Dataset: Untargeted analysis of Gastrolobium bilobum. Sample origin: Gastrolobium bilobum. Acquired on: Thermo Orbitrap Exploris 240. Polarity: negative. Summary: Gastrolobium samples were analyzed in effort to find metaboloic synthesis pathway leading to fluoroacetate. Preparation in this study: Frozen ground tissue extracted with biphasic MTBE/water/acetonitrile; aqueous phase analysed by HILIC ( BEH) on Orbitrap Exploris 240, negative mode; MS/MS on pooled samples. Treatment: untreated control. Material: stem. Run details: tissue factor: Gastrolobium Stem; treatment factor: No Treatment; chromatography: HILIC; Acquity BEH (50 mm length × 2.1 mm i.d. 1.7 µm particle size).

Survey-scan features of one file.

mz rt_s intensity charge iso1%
368.9616 117 5.1e4 - -
294.9821 117 4.5e4 - -
182.9968 117 7.6e4 - -
229.0483 117 6.7e4 - -
173.9261 117 3.9e5 - -
100.9336 117 3.6e5 - -
129.9363 117 1.6e5 - -
79.0176 117 4.9e4 - -
174.9263 117 4.8e4 - -
144.9235 117 3.5e5 - -
224.8035 117 1.9e5 - -
157.8719 117 1.3e5 - -
210.9836 117 8.5e4 - -
105.0193 118 1.0e5 - -
182.9993 118 9.6e4 - -
329.1091 118 1.7e5 - -
462.8782 118 1.3e5 - -
234.7613 118 4.9e4 - -
396.8915 118 4.9e4 - -
410.8643 118 4.8e4 - -
316.7394 118 5.9e4 - -
203.0738 118 5.3e4 - -
472.8336 118 4.6e4 - -
116.9285 118 1.4e5 - -
226.8012 118 9.7e4 - -
232.7639 118 5.4e4 - -
540.8216 118 5.3e4 - -
227.0551 118 6.7e4 - -
194.9059 118 5.4e4 - -
306.9193 118 5.3e4 - -
136.8630 119 6.0e5 - -
435.8940 119 1.1e5 - -
387.1146 119 1.7e5 - -
223.9087 119 4.8e4 - -
273.0204 119 4.7e4 - -
326.9034 119 2.8e5 - -
455.1020 119 5.4e4 - -
171.0299 119 4.7e4 - -
182.9778 119 1.1e5 - -
144.9918 119 7.0e4 - -
363.9732 119 6.6e4 - -
188.9331 119 5.6e4 - -
90.9999 119 4.0e5 - -
149.0456 119 2.7e5 - -
105.0193 119 1.5e5 - -
163.0612 119 7.7e4 - -
189.0405 119 7.9e4 - -
173.0094 119 6.2e4 - -
190.8884 119 4.9e4 - -
68.9959 119 1.7e5 - -
100.9050 119 6.3e4 - -
144.0305 119 5.5e4 - -
180.8997 120 7.4e4 - -
262.9765 120 4.9e4 - -
174.0021 120 4.6e4 - -
234.0230 120 4.5e4 - -
227.0591 120 6.6e4 - -
157.0119 120 4.6e4 - -
129.9758 120 2.9e5 - -
229.0088 120 5.5e4 - -
394.8907 120 4.0e5 - -
91.0110 120 8.3e4 - -
102.9568 120 7.2e4 - -
234.7614 120 4.6e4 - -
178.8153 120 5.3e4 - -
144.8944 120 5.1e4 - -
368.9078 120 5.0e4 - -
197.9631 120 2.4e5 - -
258.9159 120 2.0e5 - -
138.8602 121 1.2e5 - -
384.8619 121 5.4e4 - -
230.7663 121 5.4e4 - -
367.9065 121 2.1e5 - -
232.7638 121 6.5e4 - -
329.1091 121 3.4e5 1 15
146.9660 121 3.1e5 - -
397.0966 121 2.0e5 - -
346.0992 121 1.1e5 - -
283.1035 121 1.1e5 - -
182.9778 121 1.1e5 - -
319.0803 121 9.2e4 - -
222.9837 121 6.9e4 - -
277.0531 121 5.9e4 - -
353.0704 121 1.6e5 - -
302.0729 121 1.5e5 - -
275.0540 121 1.3e5 - -
182.9801 121 9.2e4 - -
285.0827 121 8.6e4 - -
100.9049 121 7.7e4 - -
247.9600 121 7.4e4 - -
441.1225 121 5.7e4 - -
189.9969 121 5.1e4 - -
316.8746 121 4.8e4 - -
182.9982 121 1.0e5 - -
373.1354 121 1.0e5 - -
290.9712 121 4.7e4 - -
135.0425 121 4.7e4 - -
254.0259 121 7.2e4 - -
217.0329 121 5.9e4 - -
322.0132 121 5.2e4 - -
327.1299 121 5.1e4 - -
91.0003 122 4.1e5 - -
186.0383 122 1.7e5 - -
118.0510 122 8.7e4 - -
203.0286 122 1.2e5 - -
182.9993 122 1.1e5 - -
249.0147 122 5.3e4 - -
307.0525 123 5.0e4 - -
217.0830 123 2.5e5 - -
377.0278 123 6.3e4 - -
239.0649 123 8.2e4 - -
344.0401 123 6.0e4 - -
399.9717 123 5.3e4 - -
327.0310 123 4.0e5 1 11
245.9842 123 1.7e5 - -
273.9787 123 1.2e5 - -
182.9780 123 1.1e5 - -
346.9784 123 1.0e5 - -
395.0183 123 8.9e4 - -
347.0596 123 7.9e4 - -
174.9561 123 6.2e4 - -
426.9560 123 5.3e4 - -
91.0083 123 3.0e5 - -
371.1195 123 8.4e4 - -
290.9810 123 6.8e4 - -
210.8841 123 6.1e4 - -
289.0398 123 5.9e4 - -
225.0616 123 5.5e4 - -
212.8817 123 5.2e4 - -
358.9689 123 5.8e4 - -
132.9918 124 5.2e5 - -
383.1197 124 3.1e5 1 23
68.9958 124 1.3e5 - -
254.0517 124 5.5e4 - -
376.0553 124 7.1e4 - -
523.0891 124 2.2e5 1 26
591.0769 124 6.2e4 - -
509.0214 124 1.0e5 - -
320.0924 124 2.2e5 - -
555.0955 124 5.1e4 - -
400.0919 124 2.0e5 1 18
477.1469 124 2.0e5 - -
550.0246 124 1.5e5 - -
267.9528 124 1.0e5 - -
96.7790 124 5.7e4 - -
99.0088 124 5.1e4 - -
59.2418 124 3.9e5 - -
431.1406 124 2.0e5 - -
506.1020 124 1.8e5 1 32
186.9341 124 1.2e5 - -
249.9423 124 1.2e5 - -
144.9236 124 6.1e4 - -
233.9298 125 5.8e5 - -
507.1567 125 4.8e5 1 18
209.0667 125 4.3e5 - -
482.0370 125 2.1e5 1 32
188.9416 125 1.9e5 - -
349.8670 125 1.9e5 - -
227.0579 125 1.2e5 - -
203.9367 125 1.1e5 - -
157.9312 125 1.0e5 - -
417.1256 125 7.9e4 - -
189.9403 125 7.5e4 - -
173.0092 125 6.2e4 - -
491.1620 125 5.3e5 1 19
729.2303 125 5.1e5 1 31
521.1724 125 4.9e5 1 26
299.9192 125 4.2e5 - -
551.1831 125 3.5e5 1 23
447.1356 125 3.0e5 - -
401.1303 125 1.7e5 - -
436.0315 125 1.4e5 - -
642.0351 125 1.4e5 - -
185.9474 125 1.3e5 - -
207.0511 125 1.2e5 - -
96.7796 125 8.7e4 - -
175.9418 125 7.3e4 - -
551.0268 125 6.5e4 - -
50.5672 125 3.2e5 - -
129.9364 125 1.0e5 - -
59.3533 125 7.7e4 - -
471.0756 125 6.8e4 - -
549.1667 125 5.7e4 - -
391.8707 125 4.8e4 - -
98.9068 125 1.4e5 - -
439.0073 125 1.4e5 - -
441.0049 125 8.7e4 - -
441.0336 125 1.9e5 - -
93.0206 125 1.7e5 - -
146.0347 125 7.9e4 - -
509.0211 125 9.5e4 - -
469.1174 125 8.9e4 - -
547.1878 125 8.7e4 - -
212.8817 125 6.0e4 - -
601.1600 125 1.1e5 - -
82.9719 125 6.1e4 - -
305.0125 126 9.9e4 - -
210.8840 126 6.6e4 - -
505.1776 126 5.1e5 1 19
290.9524 126 1.7e5 - -
